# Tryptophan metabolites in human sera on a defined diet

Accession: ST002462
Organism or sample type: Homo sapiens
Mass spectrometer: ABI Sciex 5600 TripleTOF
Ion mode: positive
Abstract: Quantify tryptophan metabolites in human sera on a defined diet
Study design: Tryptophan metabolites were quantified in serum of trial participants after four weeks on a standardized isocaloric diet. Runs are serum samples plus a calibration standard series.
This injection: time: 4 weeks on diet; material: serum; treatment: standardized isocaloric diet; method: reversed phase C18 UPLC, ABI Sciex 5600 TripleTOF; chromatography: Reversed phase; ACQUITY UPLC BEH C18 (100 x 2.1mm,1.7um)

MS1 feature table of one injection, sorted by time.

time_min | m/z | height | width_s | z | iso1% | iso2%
0.12 | 141.001 | 2.6e2 | 11 | - | - | -
0.19 | 173.096 | 1.2e2 | 23 | - | - | -
0.27 | 219.197 | 2.3e2 | 14 | - | - | -
0.27 | 172.112 | 2.3e2 | 7 | - | - | -
0.27 | 183.125 | 1.7e2 | 14 | - | - | -
0.27 | 197.925 | 1.4e2 | 9 | - | - | -
0.27 | 142.979 | 1.3e2 | 18 | - | - | -
0.27 | 130.018 | 1.2e2 | 11 | - | - | -
0.27 | 165.079 | 1.2e2 | 11 | - | - | -
0.27 | 221.141 | 9.6e1 | 9 | - | - | -
0.27 | 143.947 | 9.2e1 | 14 | - | - | -
0.27 | 113.070 | 6.8e1 | 14 | - | - | -
0.27 | 115.049 | 6.2e1 | 18 | - | - | -
0.27 | 60.990 | 4.0e1 | 21 | - | - | -
0.31 | 142.100 | 7.7e1 | 16 | - | - | -
0.35 | 253.204 | 1.8e2 | 18 | - | - | -
0.35 | 383.339 | 1.3e2 | 9 | - | - | -
0.35 | 297.112 | 1.1e2 | 16 | - | - | -
0.35 | 171.014 | 8.5e1 | 30 | - | - | -
0.35 | 154.103 | 7.6e1 | 18 | - | - | -
0.35 | 188.110 | 7.3e1 | 28 | - | - | -
0.35 | 139.125 | 7.2e1 | 21 | - | - | -
0.39 | 75.950 | 3.7e1 | 21 | - | - | -
0.39 | 139.976 | 3.6e1 | 14 | - | - | -
0.46 | 125.108 | 4.7e1 | 18 | - | - | -
0.46 | 121.076 | 3.9e1 | 28 | - | - | -
0.46 | 108.090 | 3.2e1 | 18 | - | - | -
0.50 | 132.015 | 6.1e1 | 21 | - | - | -
0.54 | 355.113 | 5.1e1 | 18 | - | - | -
0.58 | 145.063 | 3.6e2 | 9 | - | - | -
0.58 | 371.143 | 2.2e2 | 9 | - | - | -
0.58 | 313.180 | 2.1e2 | 16 | - | - | -
0.58 | 131.979 | 2.1e2 | 9 | - | - | -
0.58 | 351.344 | 1.8e2 | 14 | - | - | -
0.58 | 242.278 | 1.4e2 | 18 | - | - | -
0.58 | 465.502 | 9.9e1 | 28 | - | - | -
0.58 | 193.141 | 9.6e1 | 18 | - | - | -
0.58 | 155.122 | 8.6e1 | 16 | - | - | -
0.58 | 221.177 | 8.2e1 | 30 | - | - | -
0.58 | 116.984 | 7.4e1 | 23 | - | - | -
